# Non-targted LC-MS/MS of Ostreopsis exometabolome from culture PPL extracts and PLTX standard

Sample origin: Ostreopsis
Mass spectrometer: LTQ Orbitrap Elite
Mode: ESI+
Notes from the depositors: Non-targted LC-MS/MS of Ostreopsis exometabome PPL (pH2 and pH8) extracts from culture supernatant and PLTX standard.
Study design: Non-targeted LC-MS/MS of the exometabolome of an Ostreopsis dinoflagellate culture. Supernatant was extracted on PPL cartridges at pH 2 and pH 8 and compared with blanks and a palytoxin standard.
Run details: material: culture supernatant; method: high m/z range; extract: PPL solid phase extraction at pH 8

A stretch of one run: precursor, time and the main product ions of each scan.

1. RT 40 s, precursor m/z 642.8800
[218.9834:4998]
[219.9846:2163]
[220.9809:4324]
[221.9831:497]
[222.9795:440]
[306.9689:701]
[316.9523:726]
[332.9637:3237]
[333.9648:2122]
[334.9619:10000]
[335.9629:2323]
[336.9599:3005]
[350.9735:568]
[352.9727:1194]

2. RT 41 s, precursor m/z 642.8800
[218.9833:5708]
[219.9846:2018]
[220.9811:5059]
[221.9847:551]
[306.9673:551]
[316.9507:982]
[332.9635:3936]
[333.9648:2957]
[334.9620:10000]
[335.9624:2815]
[336.9596:3467]
[350.9761:470]
[352.9719:1288]
[430.9323:520]

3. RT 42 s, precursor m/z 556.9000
[90.9763:10000]
[176.9626:1901]
[192.9406:861]
[214.9182:701]
[220.9341:2817]
[232.9295:1080]
[234.9608:1102]
[238.9324:748]
[250.9383:3433]
[256.9428:3774]
[290.9417:2102]
[306.9207:4038]
[324.9314:904]
[403.9917:797]

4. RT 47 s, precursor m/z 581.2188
[80.9476:1688]
[139.0840:3889]
[164.9207:1255]
[170.0479:2141]
[171.0559:7441]
[196.0939:1037]
[222.8788:1317]
[267.1310:3486]
[301.1189:7290]
[332.0828:10000]
[333.0884:1141]
[451.1554:1320]
[460.1539:8677]
[581.2123:5801]

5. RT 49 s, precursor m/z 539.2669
[80.9475:3455]
[82.9445:1404]
[140.9030:426]
[164.9205:545]
[198.8628:453]
[481.2617:1785]
[539.2666:10000]

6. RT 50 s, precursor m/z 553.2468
[80.9476:4226]
[82.9445:1591]
[96.9212:410]
[138.9058:317]
[140.9029:301]
[196.8648:356]
[198.8615:400]
[200.8577:285]
[258.8170:301]
[437.2333:330]
[495.2408:5557]
[553.2471:10000]

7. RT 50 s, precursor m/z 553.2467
[80.9476:4028]
[82.9446:1550]
[96.9219:479]
[138.9061:237]
[164.9210:486]
[196.8657:391]
[198.8627:439]
[200.8599:340]
[308.7635:360]
[377.1427:482]
[437.2378:404]
[495.2404:5117]
[533.3484:244]
[553.2466:10000]

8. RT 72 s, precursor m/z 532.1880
[92.9512:523]
[96.9340:482]
[97.0277:1284]
[102.9797:498]
[136.0616:10000]
[248.9026:468]
[265.7541:507]
[268.1037:4070]
[275.9347:553]
[312.3700:472]
[327.8518:469]
[350.9940:557]
[395.7444:486]
[434.9028:566]

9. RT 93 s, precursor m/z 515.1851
[84.9049:617]
[122.0714:939]
[138.1107:552]
[197.0921:1053]
[220.1526:629]
[233.0674:1310]
[257.3113:587]
[305.1538:572]
[344.8077:554]
[369.1257:5210]
[417.8540:734]
[485.4503:825]
[503.2624:891]
[515.1832:10000]

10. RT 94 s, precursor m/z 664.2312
[97.0279:1881]
[115.0387:703]
[133.0492:1307]
[136.0616:10000]
[145.0502:438]
[187.0593:525]
[197.1264:462]
[211.0603:449]
[246.1480:469]
[268.1035:3567]
[335.2701:448]
[482.5086:547]
[583.8963:501]
[637.3267:734]

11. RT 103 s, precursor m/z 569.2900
[99.0798:606]
[115.1496:679]
[122.1493:584]
[130.1647:588]
[140.1072:1433]
[226.1443:1115]
[279.8326:594]
[388.1952:1776]
[393.1357:609]
[406.2070:10000]
[407.2182:591]
[431.1003:877]
[440.7817:641]
[515.2486:583]

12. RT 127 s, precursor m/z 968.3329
[290.9852:656]
[361.1079:3076]
[379.1185:3584]
[388.1190:1929]
[459.0325:660]
[470.1365:1727]
[518.3125:665]
[520.1629:2321]
[588.9926:651]
[613.1779:771]
[632.1890:10000]
[632.8137:651]
[792.2572:710]
[808.2534:3647]

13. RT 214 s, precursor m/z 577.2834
[122.0707:1239]
[167.9253:572]
[358.0001:472]
[489.2574:555]
[494.0431:465]
[515.2808:1295]
[519.7109:449]
[577.2834:10000]

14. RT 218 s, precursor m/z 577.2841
[77.8846:335]
[78.9127:321]
[103.8537:319]
[104.1064:492]
[105.1031:348]
[122.0708:1122]
[263.0958:597]
[272.8474:369]
[321.2021:322]
[510.4831:374]
[515.2813:1132]
[551.3857:340]
[573.7047:383]
[577.2825:10000]

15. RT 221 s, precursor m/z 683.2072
[109.0549:409]
[110.9254:396]
[112.9202:406]
[122.0711:6284]
[127.1509:467]
[191.8977:401]
[383.1987:387]
[385.7133:484]
[393.4723:383]
[403.1060:1165]
[405.0679:10000]
[433.0621:804]
[452.5064:423]
[507.6938:400]

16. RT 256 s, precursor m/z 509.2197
[122.0710:3220]
[123.0789:470]
[124.0872:363]
[139.0979:314]
[247.9373:127]
[260.9895:153]
[281.1064:334]
[297.7203:146]
[368.9930:146]
[393.2101:235]
[423.0761:139]
[451.2143:4282]
[495.8891:129]
[509.2190:10000]

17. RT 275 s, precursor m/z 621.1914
[115.0214:1505]
[122.0711:10000]
[124.0871:1006]
[149.0737:1716]
[167.0925:1993]
[253.1130:1404]
[264.0627:2180]
[270.1380:5073]
[281.1075:1282]
[341.0917:4360]
[411.1643:1677]
[412.1463:3589]
[429.1724:9541]
[462.1592:1376]

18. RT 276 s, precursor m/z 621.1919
[122.0710:10000]
[123.0791:1011]
[149.0733:1283]
[167.0930:1310]
[253.1114:958]
[263.0872:1224]
[264.0625:2502]
[270.1378:4885]
[281.1060:975]
[341.0926:4248]
[411.1621:1260]
[412.1482:2905]
[429.1730:7671]
[462.1575:926]

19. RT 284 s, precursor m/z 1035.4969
[126.0767:269]
[332.8822:261]
[497.2347:503]
[501.7414:278]
[515.2421:423]
[543.2394:10000]
[837.7231:269]
[838.2032:304]
[920.6070:293]
[970.8506:391]
[989.1915:265]
[999.4658:848]
[1017.4827:1410]
[1035.4987:2849]

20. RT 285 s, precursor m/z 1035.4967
[275.3466:216]
[479.2262:373]
[497.2358:406]
[515.2493:549]
[543.2403:10000]
[544.2443:1227]
[561.7767:206]
[607.9849:214]
[771.3798:372]
[999.4683:606]
[1017.4847:1401]
[1018.4833:360]
[1035.4968:2418]

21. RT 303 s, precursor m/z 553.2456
[101.0131:199]
[122.0710:1159]
[123.0796:194]
[124.0869:301]
[135.1754:191]
[167.0939:294]
[244.1524:261]
[245.0949:252]
[281.1063:245]
[281.1345:183]
[342.0894:206]
[495.2400:4893]
[535.2143:424]
[553.2449:10000]

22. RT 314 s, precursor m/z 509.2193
[104.1066:200]
[110.0712:293]
[122.0711:1252]
[123.0789:327]
[124.0862:182]
[241.0752:199]
[252.2208:132]
[253.1111:212]
[281.1059:216]
[393.2107:280]
[420.2600:142]
[451.2141:4800]
[509.2169:10000]

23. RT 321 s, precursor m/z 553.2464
[122.0712:1375]
[123.0792:355]
[154.0875:427]
[156.1021:317]
[437.2376:389]
[495.2408:4878]
[553.2448:10000]

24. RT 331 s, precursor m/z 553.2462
[122.0709:1445]
[123.0784:441]
[281.1064:358]
[437.2358:335]
[495.2395:5332]
[535.2147:424]
[553.2441:10000]

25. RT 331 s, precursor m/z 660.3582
[73.0287:443]
[86.0968:447]
[104.1067:10000]
[132.1019:3125]

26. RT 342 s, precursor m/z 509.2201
[122.0711:692]
[123.0790:238]
[124.0868:164]
[125.8730:115]
[244.1541:1217]
[253.1117:191]
[281.1064:237]
[393.2098:312]
[429.1708:366]
[451.2145:5518]
[509.2130:10000]

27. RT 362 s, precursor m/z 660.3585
[86.0964:477]
[104.1067:10000]
[132.1017:3816]
[642.3295:266]
[660.3571:1031]

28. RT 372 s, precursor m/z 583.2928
[75.0180:78]
[104.1068:304]
[110.0711:119]
[122.0713:414]
[132.1016:119]
[167.0920:161]
[253.1116:649]
[281.1060:1630]
[314.0855:393]
[315.0919:152]
[524.7524:99]
[525.2869:2473]
[526.2882:145]
[583.2929:10000]

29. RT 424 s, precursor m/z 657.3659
[86.0960:266]
[104.1067:4478]
[105.1105:203]
[132.1017:1476]
[657.3661:10000]

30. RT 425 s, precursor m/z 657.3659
[86.0962:217]
[104.1066:4280]
[132.1017:1514]
[657.3656:10000]

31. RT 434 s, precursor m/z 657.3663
[104.1066:6108]
[122.0708:225]
[132.1015:1910]
[657.3652:10000]

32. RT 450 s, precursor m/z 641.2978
[86.0975:190]
[104.1082:4871]
[105.1115:208]
[122.0713:211]
[132.1017:1501]
[345.1549:150]
[525.2874:524]
[539.2667:135]
[583.2924:5503]
[584.2961:1554]
[585.2944:140]
[624.3326:135]
[641.2972:10000]

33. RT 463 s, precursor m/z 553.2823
[104.1067:291]
[122.0709:159]
[132.1019:82]
[451.2536:83]
[495.2768:3687]
[496.2806:856]
[497.2835:95]
[553.2871:10000]

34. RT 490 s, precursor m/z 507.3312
[122.0712:218]
[393.2088:10000]
[435.2210:448]
[449.2355:791]
[463.2535:451]
[477.2661:2713]

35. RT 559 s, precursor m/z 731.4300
[724.0055:112]
[729.4227:285]
[731.4288:10000]

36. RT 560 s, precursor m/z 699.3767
[104.1067:728]
[641.3705:1981]
[642.3729:602]
[699.3753:10000]

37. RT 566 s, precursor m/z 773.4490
[104.1072:96]
[773.4489:10000]

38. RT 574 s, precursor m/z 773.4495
[773.4496:10000]

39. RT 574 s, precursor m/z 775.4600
[774.4517:10000]
[775.4543:5859]

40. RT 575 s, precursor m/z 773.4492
[104.1063:95]
[773.4494:10000]

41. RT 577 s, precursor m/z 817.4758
[817.4749:10000]

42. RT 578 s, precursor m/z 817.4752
[104.1071:69]
[817.4753:10000]

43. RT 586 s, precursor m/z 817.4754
[817.4758:10000]

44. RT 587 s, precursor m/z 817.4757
[817.4754:10000]

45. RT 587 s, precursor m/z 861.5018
[861.5010:10000]

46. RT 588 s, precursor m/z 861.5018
[104.1074:92]
[861.5021:10000]

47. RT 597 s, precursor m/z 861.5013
[861.5012:10000]

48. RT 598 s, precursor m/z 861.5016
[861.5009:10000]

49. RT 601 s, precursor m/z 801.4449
[104.1066:192]
[464.2622:276]
[729.4200:307]
[730.4246:170]
[801.4427:10000]

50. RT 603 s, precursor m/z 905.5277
[104.1069:70]
[162.8611:64]
[186.0481:71]
[241.1534:70]
[292.9907:72]
[321.3106:62]
[429.4080:60]
[437.9747:62]
[462.8980:92]
[531.3528:62]
[596.1627:65]
[636.6962:69]
[905.5272:10000]

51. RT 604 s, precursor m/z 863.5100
[160.1123:306]
[216.1750:421]
[420.2369:545]
[464.2633:2754]
[861.5014:8764]
[863.5071:10000]

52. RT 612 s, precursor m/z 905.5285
[905.5273:10000]

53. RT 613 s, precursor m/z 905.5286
[905.5280:10000]

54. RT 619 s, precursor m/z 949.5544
[162.8972:53]
[949.5541:10000]

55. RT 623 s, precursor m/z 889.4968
[817.4669:285]
[889.4962:10000]

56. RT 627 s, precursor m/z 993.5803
[993.5793:10000]

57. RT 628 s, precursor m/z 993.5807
[61.9563:56]
[62.9027:58]
[140.8214:57]
[143.1299:57]
[317.7269:59]
[646.6475:60]
[826.8838:62]
[844.6568:70]
[975.3486:84]
[993.5793:10000]

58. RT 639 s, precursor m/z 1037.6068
[51.0110:73]
[52.9577:86]
[57.8897:78]
[61.9007:83]
[73.0133:87]
[88.9838:76]
[115.9904:87]
[171.2189:99]
[240.1792:90]
[323.8175:83]
[619.1551:85]
[969.6031:90]
[996.0981:145]
[1037.6078:10000]

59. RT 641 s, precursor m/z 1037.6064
[121.1032:70]
[144.1388:73]
[149.1109:76]
[161.1208:74]
[202.1007:74]
[340.7581:73]
[396.4831:89]
[419.9537:73]
[464.2689:92]
[789.6852:78]
[796.3637:73]
[845.9851:119]
[920.4498:84]
[1037.6056:10000]

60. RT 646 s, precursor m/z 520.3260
[110.0967:10000]
